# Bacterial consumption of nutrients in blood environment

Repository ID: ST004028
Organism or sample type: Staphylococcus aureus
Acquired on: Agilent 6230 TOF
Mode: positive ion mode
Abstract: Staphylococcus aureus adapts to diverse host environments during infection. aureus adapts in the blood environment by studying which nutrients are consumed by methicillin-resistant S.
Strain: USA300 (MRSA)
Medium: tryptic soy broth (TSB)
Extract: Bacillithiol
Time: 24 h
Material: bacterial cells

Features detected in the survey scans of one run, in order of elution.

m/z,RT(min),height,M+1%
719.358,1.72,7.1e3,-
155.120,1.73,4.5e4,-
115.090,1.73,4.0e4,-
310.146,1.73,2.9e4,-
158.112,1.73,2.4e4,-
400.317,1.73,1.1e4,-
223.158,1.73,1.1e4,-
182.132,1.73,9.2e3,-
388.239,1.73,8.9e3,-
520.336,1.73,7.8e3,-
305.247,1.73,7.1e3,-
361.236,1.73,7.0e3,-
297.295,1.73,6.7e3,-
245.141,1.75,4.3e4,20
387.195,1.75,3.4e4,-
76.041,1.75,2.0e4,-
601.232,1.75,2.0e4,38
325.232,1.75,1.9e4,-
448.259,1.75,1.4e4,-
259.104,1.75,1.4e4,-
552.349,1.75,1.1e4,-
460.294,1.75,1.0e4,-
1128.491,1.75,9.3e3,-
613.282,1.75,8.5e3,-
294.128,1.75,7.2e3,-
377.244,1.77,4.1e4,-
439.110,1.77,2.5e4,-
244.139,1.77,1.2e4,-
319.147,1.77,1.0e4,-
363.211,1.77,8.3e3,-
709.487,1.77,7.1e3,-
681.480,1.77,6.7e3,-
625.346,1.77,6.6e3,-
151.045,1.78,4.3e4,-
219.104,1.78,2.8e4,-
308.131,1.78,1.5e4,-
425.173,1.78,1.3e4,-
235.150,1.78,1.1e4,-
461.091,1.78,9.7e3,-
615.263,1.78,9.3e3,-
191.159,1.78,8.7e3,-
645.265,1.80,3.0e4,36
792.606,1.80,1.6e4,-
444.344,1.80,9.8e3,-
588.458,1.80,9.4e3,-
316.111,1.80,7.7e3,-
437.214,1.80,6.7e3,-
518.259,1.80,6.3e3,-
226.075,1.82,3.9e4,-
394.359,1.82,2.9e4,-
585.273,1.82,2.6e4,39
320.142,1.82,2.1e4,-
479.289,1.82,1.1e4,-
339.130,1.82,1.0e4,-
392.164,1.82,9.3e3,-
78.055,1.82,8.0e3,-
1008.493,1.82,7.1e3,-
767.512,1.82,6.6e3,-
257.121,1.83,4.0e4,-
72.045,1.83,1.7e4,-
661.249,1.83,1.5e4,-
290.142,1.83,1.5e4,-
340.156,1.83,1.4e4,-
321.134,1.83,1.3e4,-
197.058,1.83,1.3e4,-
492.309,1.83,1.2e4,-
142.105,1.83,6.9e3,-
453.157,1.85,3.5e4,-
171.053,1.85,3.0e4,-
199.076,1.85,3.0e4,-
478.296,1.85,2.1e4,-
395.170,1.85,1.4e4,-
589.233,1.85,1.2e4,-
793.606,1.85,9.3e3,-
386.156,1.85,8.4e3,-
483.269,1.85,7.8e3,-
520.349,1.85,7.6e3,-
348.140,1.85,7.4e3,-
589.453,1.85,6.2e3,-
309.125,1.87,2.3e4,-
370.121,1.87,2.2e4,-
247.136,1.87,2.0e4,-
281.152,1.87,1.9e4,-
379.199,1.87,1.9e4,-
337.153,1.87,1.5e4,-
423.234,1.87,1.3e4,-
472.153,1.87,1.3e4,-
380.131,1.87,1.3e4,-
228.138,1.87,1.0e4,-
394.237,1.87,7.8e3,-
496.302,1.87,6.6e3,-
177.091,1.88,1.4e4,-
833.395,1.88,1.2e4,-
497.220,1.88,1.0e4,-
302.124,1.88,1.0e4,-
703.458,1.88,9.3e3,-
986.555,1.88,8.4e3,-
156.104,1.88,8.4e3,-
679.444,1.88,8.2e3,-
520.127,1.88,7.0e3,-
